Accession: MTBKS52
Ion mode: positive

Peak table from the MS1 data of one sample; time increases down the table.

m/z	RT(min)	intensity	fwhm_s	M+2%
659.573	17.53	2.6e1	5	-
734.722	17.53	2.3e1	4	-
705.636	17.53	2.2e1	6	-
648.602	17.54	8.1e1	6	-
562.498	17.54	7.0e1	13	-
582.555	17.54	6.6e1	6	-
678.638	17.54	5.6e1	6	-
595.554	17.54	5.1e1	16	-
623.587	17.54	4.5e1	5	-
656.565	17.54	4.1e1	4	-
547.457	17.54	3.2e1	6	-
645.575	17.54	3.1e1	3	-
823.493	17.54	3.1e1	4	-
102.097	17.54	2.2e1	13	-
497.470	17.54	1.5e1	4	-
564.512	17.55	8.3e1	14	-
674.610	17.55	6.2e1	5	-
649.596	17.55	4.5e1	6	-
661.604	17.55	3.5e1	13	-
1022.586	17.55	3.5e1	6	-
575.489	17.55	3.4e1	5	-
186.150	17.55	2.9e1	9	-
498.462	17.55	2.4e1	8	-
521.461	17.55	2.2e1	3	-
722.363	17.55	2.2e1	8	-
746.690	17.55	1.4e1	5	-
452.389	17.55	1.4e1	2	-
1021.551	17.56	7.3e1	3	-
568.546	17.56	6.8e1	4	-
602.524	17.56	5.3e1	6	-
512.482	17.56	4.0e1	5	-
704.641	17.56	3.5e1	5	-
587.480	17.56	2.5e1	3	-
422.329	17.56	1.8e1	4	-
652.623	17.56	5.8e1	9	-
534.464	17.56	4.2e1	11	-
510.477	17.56	4.1e1	4	-
730.653	17.56	3.5e1	10	-
508.462	17.56	3.0e1	3	-
673.594	17.56	2.7e1	9	-
236.972	17.56	1.4e1	3	-
519.434	17.56	1.4e1	4	-
596.571	17.57	6.7e1	15	-
686.604	17.57	4.4e1	4	-
229.137	17.57	4.0e1	8	-
102.133	17.57	3.5e1	16	-
573.480	17.57	2.9e1	6	-
504.419	17.57	1.6e1	8	-
522.467	17.58	3.9e1	5	-
549.474	17.58	3.6e1	5	-
537.482	17.58	2.9e1	4	-
742.653	17.58	2.5e1	6	-
555.531	17.58	2.3e1	5	-
129.992	17.59	4.9e1	22	-
688.609	17.59	4.5e1	3	-
572.482	17.59	4.0e1	7	-
628.537	17.59	3.9e1	4	-
603.543	17.59	3.4e1	4	-
535.462	17.59	2.1e1	3	-
841.751	17.60	2.3e1	5	-
712.618	17.60	1.7e1	4	-
470.072	17.61	6.9e1	3	-
568.538	17.61	4.9e1	4	-
326.867	17.61	3.2e1	9	-
197.975	17.61	2.0e1	3	-
511.476	17.61	1.8e1	5	-
508.911	17.61	1.4e1	6	-
103.962	17.61	8.3e1	5	-
650.615	17.61	6.6e1	5	-
540.509	17.62	5.0e1	7	-
413.248	17.62	3.9e1	4	-
621.580	17.62	3.7e1	6	-
977.716	17.62	2.3e1	3	-
594.563	17.63	6.0e1	3	-
666.763	17.63	3.6e1	5	-
486.234	17.63	2.9e1	6	-
518.426	17.63	1.8e1	4	-
610.580	17.64	5.8e1	2	-
582.558	17.64	5.5e1	2	-
658.591	17.64	3.9e1	3	-
401.925	17.65	4.2e1	6	-
628.525	17.65	3.2e1	4	-
520.457	17.65	2.7e1	4	-
557.438	17.65	1.8e1	5	-
699.616	17.65	1.7e1	5	-
660.581	17.66	5.9e1	4	-
938.698	17.66	4.8e1	13	-
643.548	17.66	2.2e1	4	-
1076.675	17.66	1.7e1	5	-
1385.566	17.66	1.6e1	5	-
469.897	17.67	6.5e1	7	-
802.730	17.67	6.3e1	10	-
678.638	17.67	4.8e1	7	-
1113.661	17.67	2.4e1	8	-
492.432	17.67	1.7e1	5	-
916.781	17.67	1.4e1	5	-
602.512	17.67	4.9e1	4	-
945.761	17.67	4.9e1	6	-
522.475	17.67	3.3e1	6	-
959.492	17.67	2.3e1	4	-
741.815	17.68	7.0e1	6	-
1042.731	17.68	7.0e1	6	-
666.615	17.68	4.2e1	6	-
1074.644	17.68	3.6e1	6	-
612.481	17.68	1.7e1	3	-
877.780	17.69	6.4e1	10	-
605.862	17.69	6.2e1	12	-
870.717	17.69	4.7e1	6	-
674.604	17.69	4.2e1	5	-
1221.617	17.69	3.2e1	6	-
746.682	17.69	1.8e1	5	-
102.098	17.69	1.7e1	4	-
622.577	17.70	8.1e1	3	-
564.509	17.70	6.4e1	7	-
650.608	17.70	6.0e1	4	-
734.738	17.70	5.7e1	13	-
1178.685	17.70	5.6e1	9	-
401.917	17.70	5.0e1	4	-
524.481	17.70	4.0e1	4	-
633.578	17.70	3.0e1	5	-
413.256	17.70	2.8e1	3	-
1222.664	17.70	2.6e1	4	-
1518.589	17.70	2.2e1	5	-
977.702	17.70	2.2e1	8	-
533.448	17.70	2.0e1	3	-
909.725	17.70	1.9e1	5	-
555.535	17.70	1.7e1	3	-
762.748	17.70	1.4e1	5	-
656.564	17.71	4.7e1	5	-
686.618	17.71	3.1e1	5	-
706.635	17.71	3.0e1	3	-
1450.625	17.71	2.5e1	4	-
1482.538	17.71	2.4e1	4	-
1058.655	17.71	2.1e1	3	-
1110.709	17.72	6.7e1	8	-
652.607	17.72	5.4e1	5	-
550.490	17.72	5.2e1	8	-
945.773	17.72	4.9e1	4	-
548.488	17.72	3.6e1	3	-
229.137	17.72	3.3e1	10	-
1278.598	17.72	3.2e1	10	-
1421.664	17.72	2.9e1	4	-
541.514	17.72	2.3e1	6	-
227.944	17.72	1.6e1	4	-
717.666	17.72	1.5e1	8	-
197.974	17.72	1.5e1	4	-
673.836	17.72	6.0e1	11	-
809.798	17.72	5.7e1	11	-
540.521	17.72	3.7e1	6	-
581.530	17.72	3.4e1	6	-
1314.639	17.72	3.3e1	5	-
539.512	17.72	3.2e1	5	-
1382.625	17.72	2.8e1	5	-
567.856	17.72	2.4e1	8	-
742.667	17.72	1.8e1	4	-
588.511	17.73	4.4e1	8	-
688.623	17.73	4.4e1	6	-
822.456	17.73	3.8e1	4	-
413.250	17.73	3.5e1	3	-
1217.687	17.73	2.9e1	8	-
518.434	17.73	1.6e1	7	-
594.558	17.74	8.3e1	6	-
622.587	17.74	7.4e1	7	-
401.924	17.74	4.9e1	5	-
537.876	17.74	4.7e1	3	-
628.541	17.74	4.0e1	7	-
615.517	17.74	3.2e1	4	-
587.484	17.74	3.2e1	5	-
507.439	17.74	2.1e1	4	-
1247.652	17.74	2.0e1	5	-
802.738	17.75	5.4e1	3	-
809.807	17.75	5.1e1	3	-
510.474	17.75	3.4e1	3	-
441.282	17.75	3.4e1	5	-
549.473	17.75	3.4e1	7	-
714.635	17.75	2.9e1	4	-
559.457	17.75	2.6e1	4	-
583.562	17.75	2.5e1	8	-
378.881	17.75	1.5e1	4	-
469.906	17.76	7.0e1	10	-
690.640	17.76	4.4e1	4	-
535.466	17.76	3.2e1	7	-
694.627	17.76	3.0e1	5	-
550.501	17.77	6.2e1	10	-
577.510	17.77	3.8e1	5	-
546.465	17.77	3.1e1	3	-
561.475	17.77	2.9e1	8	-
498.475	17.77	2.0e1	3	-
227.951	17.77	1.4e1	3	-
634.583	17.78	7.6e1	6	-
592.535	17.78	7.6e1	4	-
604.536	17.78	7.2e1	5	-
552.518	17.78	6.5e1	4	-
576.511	17.78	6.1e1	3	-
674.613	17.78	5.4e1	4	-
666.624	17.78	5.3e1	3	-
678.638	17.78	5.2e1	4	-
536.482	17.78	4.4e1	9	-
579.524	17.78	4.4e1	9	-
611.602	17.78	3.0e1	6	-
